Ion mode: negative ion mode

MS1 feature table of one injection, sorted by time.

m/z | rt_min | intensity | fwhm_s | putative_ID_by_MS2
94.979 | 20.61 | 1.9e6 | 28 |
89.023 | 20.68 | 4.5e6 | 21 |
166.053 | 20.93 | 1.9e6 | 11 |
89.023 | 21.29 | 3.8e6 | 8 |
89.023 | 21.57 | 4.6e6 | 23 |
89.023 | 21.71 | 3.8e6 | 13 |
89.023 | 22.63 | 3.9e6 | 21 |
218.009 | 22.95 | 3.1e6 | 12 |
320.042 | 22.95 | 2.3e6 | 14 |
208.025 | 22.98 | 1.6e8 | 12 |
251.031 | 22.98 | 1.8e7 | 10 |
207.041 | 22.98 | 5.7e6 | 12 |
185.993 | 22.98 | 3.1e6 | 10 |
256.235 | 22.98 | 3.1e6 | 16 |
180.030 | 23.01 | 4.9e7 | 11 |
118.003 | 23.01 | 3.5e7 | 13 |
174.006 | 23.04 | 6.5e7 | 10 |
349.021 | 23.04 | 5.9e7 | 10 |
179.020 | 23.07 | 4.1e7 | 13 | C6H3N4O3-
348.037 | 23.07 | 2.3e7 | 10 |
160.009 | 23.07 | 1.9e7 | 8 |
321.027 | 23.07 | 1.2e7 | 8 |
161.993 | 23.07 | 3.7e6 | 12 |
173.514 | 23.07 | 2.0e6 | 10 |
209.021 | 23.11 | 3.2e6 | 17 |
309.027 | 23.11 | 2.3e6 | 8 |
223.036 | 23.14 | 7.6e7 | 12 |
109.003 | 23.17 | 1.9e6 | 21 |
300.026 | 23.21 | 4.6e6 | 18 |
184.025 | 23.21 | 4.3e6 | 20 |
366.048 | 23.24 | 6.4e7 | 12 |
329.287 | 23.24 | 2.5e6 | 30 |
248.972 | 23.27 | 5.4e6 | 16 |
164.009 | 23.30 | 2.2e7 | 18 |
150.000 | 23.34 | 4.3e6 | 12 |
301.010 | 23.34 | 2.2e6 | 12 |
331.021 | 23.34 | 2.1e6 | 14 |
109.003 | 23.37 | 2.9e6 | 14 |
247.523 | 23.47 | 1.1e7 | 14 |
164.679 | 23.47 | 2.8e6 | 14 |
143.106 | 23.51 | 3.6e6 | 35 |
276.026 | 23.57 | 3.1e6 | 37 |
272.032 | 23.57 | 2.5e6 | 18 |
277.010 | 23.60 | 7.8e6 | 18 |
206.009 | 23.60 | 2.2e6 | 49 |
183.012 | 23.63 | 3.9e6 | 32 |
135.944 | 23.66 | 2.5e7 | 129 |
94.979 | 23.66 | 3.1e6 | 321 |
157.122 | 23.73 | 6.0e6 | 106 |
137.939 | 23.80 | 9.9e6 | 165 |
143.106 | 23.80 | 4.3e6 | 22 |
101.059 | 23.89 | 5.7e6 | 43 |
129.091 | 23.89 | 2.2e6 | 90 |
151.998 | 23.93 | 4.3e6 | 19 |
234.004 | 23.93 | 4.2e6 | 21 |
305.005 | 23.96 | 3.5e6 | 23 |
143.106 | 23.99 | 3.5e6 | 59 |
87.044 | 24.02 | 3.1e6 | 82 |
115.075 | 24.05 | 6.2e6 | 65 |
124.998 | 24.22 | 1.1e8 | 51 |
124.998 | 24.67 | 1.2e8 | 32 |
136.998 | 24.93 | 6.2e6 | 200 |
222.041 | 25.00 | 3.9e6 | 10 |
86.023 | 25.07 | 1.8e6 | 143 |
89.023 | 25.10 | 4.7e6 | 55 |
205.025 | 25.62 | 2.4e6 | 157 |
109.003 | 25.85 | 6.1e6 | 144 |
109.003 | 26.08 | 5.7e6 | 12 |
89.023 | 26.41 | 5.3e6 | 39 |
109.003 | 26.77 | 6.1e6 | 97 |
166.053 | 26.83 | 5.2e6 | 239 |
106.040 | 26.83 | 2.0e6 | 10 |
106.040 | 27.59 | 2.4e6 | 10 |
